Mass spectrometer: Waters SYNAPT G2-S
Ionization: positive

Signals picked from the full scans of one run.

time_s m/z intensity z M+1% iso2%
98 515.536 2.2e4 1 20 -
98 487.505 1.2e4 - - -
98 358.367 1.2e4 - - -
98 431.391 7.5e3 - - -
99 337.146 5.5e4 1 15 -
99 640.584 1.0e4 1 44 -
100 809.244 1.6e4 1 23 -
100 268.300 1.4e4 - - -
100 1173.339 1.1e4 - - -
101 188.103 2.4e4 1 12 -
101 696.646 8.7e3 - - -
102 557.092 7.5e3 1 53 43
103 631.110 1.9e4 1 56 50
103 321.130 1.0e4 - - -
104 150.113 1.1e4 - - -
105 453.098 2.3e4 1 20 12
105 437.124 1.6e4 1 20 -
106 779.260 6.6e4 1 55 -
106 705.128 1.8e4 1 65 61
109 766.265 7.0e4 1 48 12
110 231.251 7.3e3 - - -
111 853.165 7.9e3 1 77 -
112 779.147 1.4e4 1 67 67
112 277.104 7.6e3 - - -
113 258.279 1.4e4 - - -
114 365.156 7.6e3 - - -
116 218.113 1.3e4 - - -
119 766.240 8.3e5 1 44 11
119 1132.339 2.4e4 1 72 -
124 751.229 3.8e5 - - -
124 1117.328 1.3e4 - - -
124 754.239 8.5e3 - - -
128 279.093 1.5e4 - - -
130 710.203 1.2e5 1 45 -
130 523.469 8.4e3 - - -
131 752.231 2.0e5 1 34 9
131 1118.332 9.1e3 1 49 -
132 693.176 5.4e4 1 42 11
132 907.254 1.0e4 - - -
133 537.485 8.9e3 1 37 -
134 551.500 9.8e3 1 48 -
135 617.145 8.1e3 - - -
147 731.131 3.7e5 1 41 17
147 817.658 7.6e3 - - -
147 857.691 7.3e3 1 42 -
150 176.875 1.3e4 - - -
150 122.925 1.0e4 - - -
150 779.145 9.4e3 1 74 71
150 136.940 9.0e3 - - -
153 1097.231 1.4e4 1 65 28
154 381.249 2.0e4 1 23 -
154 409.280 1.1e4 1 27 -
154 843.676 9.3e3 - - -
154 829.661 7.7e3 1 55 -
156 751.228 1.2e5 1 48 14
157 282.117 9.9e3 - - -
158 320.073 5.6e4 1 13 10
158 164.128 7.8e3 - - -
158 815.644 7.5e3 1 65 -
159 194.138 9.2e3 - - -
160 715.157 5.4e4 1 41 -
161 256.940 8.6e3 - - -
161 462.929 8.5e3 - - -
161 488.931 7.7e3 - - -
162 240.967 1.6e5 1 4 -
162 390.955 1.2e5 1 7 -
162 840.923 7.5e4 1 19 -
162 908.910 6.4e4 1 20 -
162 458.942 6.3e4 - - -
162 758.920 5.9e4 1 15 -
162 690.934 5.3e4 1 16 -
162 540.945 4.1e4 1 10 -
162 1058.900 4.1e4 1 17 -
162 976.896 3.9e4 1 26 11
162 826.908 3.8e4 1 17 -
162 608.931 3.3e4 1 12 -
162 376.940 2.9e4 - - -
162 1126.887 2.8e4 - - -
162 894.895 2.8e4 - - -
162 676.918 2.2e4 - - -
162 744.905 2.2e4 - - -
162 226.951 2.1e4 - - -
162 158.964 2.1e4 - - -
162 812.892 1.5e4 - - -
162 949.911 1.5e4 - - -
162 444.927 1.4e4 - - -
162 983.905 1.3e4 - - -
162 1017.897 1.1e4 - - -
162 942.905 1.1e4 - - -
162 594.916 1.0e4 - - -
162 308.953 9.8e3 - - -
162 476.945 7.9e3 - - -
162 991.413 7.5e3 - - -
162 867.908 7.2e3 - - -
164 186.995 8.4e5 1 4 1
164 104.992 8.3e5 1 2 -
164 268.998 7.7e5 1 6 1
164 254.982 6.0e5 1 5 1
164 418.987 4.8e5 1 10 2
164 500.989 4.4e5 1 11 3
164 486.973 3.8e5 1 10 2
164 433.002 3.1e5 1 11 -
164 404.971 3.0e5 1 8 2
164 172.980 2.5e5 1 3 -
164 515.004 2.1e5 1 12 -
164 800.967 2.0e5 1 17 6
164 472.958 1.9e5 1 10 3
164 786.952 1.7e5 1 17 6
164 650.978 1.6e5 1 15 -
164 814.983 1.5e5 1 19 -
164 868.954 1.5e5 1 20 7
164 950.957 1.5e5 1 22 -
164 936.941 1.4e5 1 21 7
164 568.976 1.4e5 1 13 3
164 718.965 1.4e5 1 16 -
164 732.981 1.3e5 1 17 -
164 636.963 1.3e5 1 14 -
164 882.970 1.3e5 1 21 -
164 582.991 1.3e5 1 14 -
164 854.939 1.1e5 1 18 -
164 964.973 1.1e5 1 23 -
164 772.936 1.1e5 1 16 5
164 664.994 1.1e5 1 16 -
164 1018.943 1.0e5 1 24 -
164 922.926 9.9e4 1 21 8
164 704.949 9.6e4 1 16 5
164 1004.928 8.9e4 1 27 10
164 336.984 8.8e4 1 7 -
164 554.960 8.5e4 1 13 -
164 1032.959 8.3e4 1 27 -
164 896.985 7.8e4 - - -
164 746.996 7.6e4 - - -
164 351.000 7.5e4 - - -
164 622.947 7.5e4 1 14 4
164 1086.930 7.2e4 1 25 -
164 828.998 6.6e4 - - -
164 990.913 6.3e4 - - -
164 1100.947 6.3e4 1 28 -
164 978.988 5.7e4 - - -
164 1072.915 5.6e4 1 26 -
164 1154.918 5.3e4 1 29 -
164 1168.933 5.3e4 1 27 -
164 597.007 5.2e4 - - -
164 1046.975 4.9e4 - - -
164 1114.961 4.8e4 - - -
164 1182.948 4.4e4 - - -
164 1140.903 4.2e4 1 27 12
164 322.969 3.8e4 - - -
164 679.010 3.1e4 - - -
164 1196.965 2.5e4 - - -
164 1045.930 2.3e4 - - -
164 1079.924 2.2e4 - - -
164 970.935 2.2e4 - - -
164 1038.922 2.2e4 - - -
164 1113.915 2.2e4 - - -
164 963.926 2.1e4 - - -
164 929.933 1.9e4 - - -
164 997.919 1.9e4 - - -
164 1031.914 1.8e4 - - -
164 1106.907 1.7e4 - - -
164 1065.908 1.7e4 - - -
164 1147.910 1.7e4 - - -
164 956.919 1.6e4 - - -
164 888.932 1.6e4 - - -
164 1024.908 1.6e4 - - -
164 1099.900 1.5e4 - - -
164 1188.910 1.5e4 - - -
164 915.918 1.4e4 - - -
164 1181.902 1.4e4 - - -
164 1174.897 1.4e4 - - -
164 1133.895 1.2e4 - - -
164 1167.886 9.2e3 - - -
164 998.423 8.4e3 - - -
165 434.960 1.0e4 - - -
165 988.933 9.7e3 - - -
165 838.944 9.3e3 - - -
165 1056.919 8.9e3 1 64 -
165 516.963 8.1e3 - - -
165 920.947 7.2e3 - - -
165 844.910 7.1e3 - - -
166 284.971 1.2e4 - - -
166 824.928 1.2e4 - - -
166 974.918 1.2e4 - - -
166 1042.905 1.2e4 - - -
166 892.915 1.2e4 - - -
166 906.930 1.1e4 - - -
166 960.904 1.0e4 - - -
166 810.914 1.0e4 - - -
166 742.926 9.9e3 - - -
166 756.941 9.6e3 - - -
166 674.939 9.4e3 - - -
166 502.947 9.4e3 - - -
166 1028.893 8.5e3 - - -
166 592.937 8.1e3 - - -
166 524.950 7.3e3 - - -
166 660.924 7.1e3 - - -
167 128.954 3.1e4 - - -
167 292.959 1.4e4 - - -
167 307.099 1.4e4 - - -
167 270.956 1.3e4 - - -
167 244.953 9.5e3 - - -
167 202.969 8.9e3 - - -
167 420.945 8.7e3 - - -
167 278.943 8.6e3 - - -
167 878.900 8.1e3 - - -
167 394.942 8.0e3 - - -
167 120.966 7.3e3 - - -
168 304.099 2.1e5 1 11 -
168 715.157 5.1e4 1 42 9
168 437.124 2.2e4 - - -
168 347.094 1.9e4 - - -
168 214.068 1.4e4 - - -
169 305.084 1.6e4 - - -
170 320.073 1.3e5 1 12 8
170 282.117 8.1e3 - - -
170 144.928 7.8e3 - - -
172 731.131 3.0e5 1 41 16
172 363.068 1.5e4 - - -
172 453.098 1.1e4 - - -
172 834.234 7.4e3 1 53 -
173 360.361 2.7e5 - - -
173 1097.230 1.2e4 1 64 36
174 332.330 7.2e5 1 23 3
174 368.423 1.9e4 - - -
181 132.077 1.3e5 1 7 -
181 286.100 3.5e4 1 15 -
181 824.244 1.7e4 1 54 -
181 192.015 1.6e4 - - -
181 136.048 1.4e4 - - -
181 207.988 9.3e3 - - -
181 176.041 8.4e3 - - -
182 264.118 2.4e5 1 11 2
183 302.074 7.9e4 1 12 9
183 114.067 4.2e4 1 6 -
183 152.022 8.5e3 - - -
185 296.065 1.4e4 1 10 10
186 832.235 1.1e4 - - -
187 428.371 8.6e3 - - -
188 323.094 1.0e4 1 14 -
188 339.068 7.1e3 - - -
189 430.387 1.0e4 - - -
190 685.199 1.1e4 - - -
193 759.217 1.3e4 - - -
194 361.364 7.1e4 1 14 2
194 409.280 1.0e4 - - -
194 381.077 9.0e3 - - -
195 304.299 1.8e5 1 22 -
195 363.077 2.3e4 - - -
195 381.250 1.9e4 - - -
195 402.356 9.6e3 - - -
196 684.199 1.6e4 - - -
196 236.992 1.4e4 - - -
196 686.197 8.7e3 1 46 -
196 280.093 7.6e3 - - -
197 296.065 8.6e4 1 10 9
197 104.107 2.2e4 - - -
198 258.109 1.4e4 - - -
198 760.215 1.0e4 - - -
199 758.217 1.8e4 - - -
202 833.236 7.9e3 - - -
210 455.114 2.3e4 - - -
210 439.140 9.6e3 - - -
212 230.248 1.8e4 1 19 -
213 806.234 2.0e4 - - -
215 710.202 6.5e4 1 42 10
215 693.176 4.3e4 1 43 12
215 416.858 2.9e4 - - -
215 240.232 2.1e4 1 18 -
215 336.893 1.9e4 - - -
215 182.987 1.3e4 - - -
215 766.263 1.2e4 1 47 -
215 158.951 1.1e4 - - -
215 258.109 1.0e4 - - -
215 268.263 9.4e3 - - -
215 288.253 8.0e3 - - -
216 279.092 1.7e4 - - -
216 280.963 1.7e4 - - -
216 293.097 9.5e3 - - -
216 454.814 8.7e3 - - -
216 438.839 7.9e3 - - -
216 358.366 7.9e3 1 29 -
218 675.198 3.1e4 1 43 10
218 182.190 1.5e4 - - -
219 807.237 9.4e3 1 37 -
220 751.229 3.7e5 1 45 11
220 1117.328 1.4e4 1 74 24
261 732.134 3.8e4 - - -
265 731.131 8.7e4 - - -
265 733.134 1.5e4 - - -
289 381.249 1.2e4 - - -
301 164.128 9.5e3 - - -
313 754.235 7.2e3 - - -
317 306.305 7.9e3 - - -
324 118.086 1.1e4 - - -
365 733.137 1.0e4 - - -
367 693.177 1.3e4 - - -
373 710.202 1.5e4 - - -
380 361.364 9.2e3 - - -
385 752.232 2.5e4 - - -
423 164.128 1.1e4 - - -
542 1039.536 1.1e4 - - -
556 136.931 1.2e4 - - -
591 381.248 1.5e4 1 22 -
591 409.278 9.4e3 1 26 -
595 258.278 1.2e4 1 18 -
597 751.227 1.6e6 1 44 11
597 731.129 7.5e5 1 39 16
597 710.200 3.7e5 1 41 9
597 693.174 1.7e5 1 42 10
597 715.155 3.3e4 1 43 13
597 738.231 2.4e4 1 43 -
597 429.237 2.1e4 1 30 -
597 822.324 2.1e4 1 50 15
597 766.261 1.6e4 1 45 -
597 149.023 1.1e4 - - -
598 338.339 2.0e4 1 28 -
598 754.205 7.7e3 - - -
599 457.268 4.8e4 1 29 14
599 441.293 1.1e4 1 30 -
600 374.338 8.0e3 - - -
601 346.308 5.0e4 1 23 -
601 348.323 3.8e4 1 26 -
601 402.355 3.1e4 1 26 -
601 358.365 2.9e4 1 25 -
601 428.370 2.8e4 1 31 -
601 485.298 1.6e4 1 28 -
602 332.329 6.0e6 1 25 3
602 304.298 3.4e6 1 21 2
602 240.267 1.0e5 1 18 -
602 212.237 5.8e4 1 16 -
602 326.376 2.6e4 1 24 -
602 332.625 2.5e4 - - -
602 332.555 1.9e4 - - -
602 332.538 1.7e4 - - -
602 320.292 1.5e4 1 18 -
602 318.277 1.4e4 1 23 -
602 333.067 1.3e4 - - -
602 284.329 1.1e4 - - -
602 332.679 1.0e4 - - -
602 276.267 9.8e3 - - -
602 332.705 9.3e3 - - -
602 332.729 8.9e3 - - -
602 537.351 7.8e3 1 30 -
602 443.229 7.1e3 - - -
603 360.360 1.9e6 1 26 3
603 430.385 4.6e4 1 30 -
603 268.298 3.5e4 1 21 -
603 402.406 1.1e4 1 26 -
604 1117.326 9.5e4 1 72 26
604 536.160 5.9e4 1 51 36
604 1097.228 3.4e4 1 65 30
604 1013.660 2.7e4 1 59 28
604 585.351 2.3e4 1 34 15
604 992.730 8.4e3 - - -
604 565.381 7.9e3 - - -
604 503.103 7.8e3 1 52 41
605 388.391 3.8e4 1 29 -
605 1059.272 3.5e4 1 70 26
605 1076.298 2.6e4 1 67 23
605 312.361 1.3e4 1 22 -
605 519.134 7.4e3 1 46 39
605 314.340 7.1e3 - - -
606 340.391 2.6e4 1 23 -
606 701.403 1.0e4 - - -
606 902.272 8.2e3 1 65 -
606 591.432 7.2e3 - - -
607 610.179 2.9e5 1 58 44
607 458.468 2.1e5 1 34 5
607 721.501 5.5e4 1 42 14
607 663.449 3.7e4 1 44 14
607 999.681 3.0e4 1 68 29
607 677.470 1.4e4 1 54 -
607 605.448 1.3e4 1 39 -
607 703.493 1.2e4 - - -
607 971.648 8.6e3 - - -
607 469.348 8.4e3 - - -
607 689.473 8.4e3 - - -
607 579.431 8.0e3 - - -
607 714.580 7.4e3 1 46 -
609 355.067 2.2e4 1 34 21
609 717.505 1.7e4 1 43 -
609 130.159 1.1e4 - - -
609 311.256 1.1e4 - - -
609 285.240 9.9e3 - - -
609 619.463 9.9e3 1 39 -
609 593.448 9.4e3 - - -
609 483.363 8.7e3 - - -
609 621.444 8.7e3 - - -
609 631.464 8.3e3 - - -
610 684.196 6.6e5 1 63 50
610 368.422 1.7e5 1 27 4
610 486.499 1.4e5 1 37 7
610 182.190 4.4e4 1 12 -
610 313.271 4.0e4 1 25 -
610 563.498 2.9e4 - - -
610 691.485 2.3e4 1 47 27
610 339.287 1.6e4 1 27 -
610 299.256 1.5e4 1 19 -
610 731.521 1.5e4 1 57 -
610 734.531 1.5e4 1 55 -
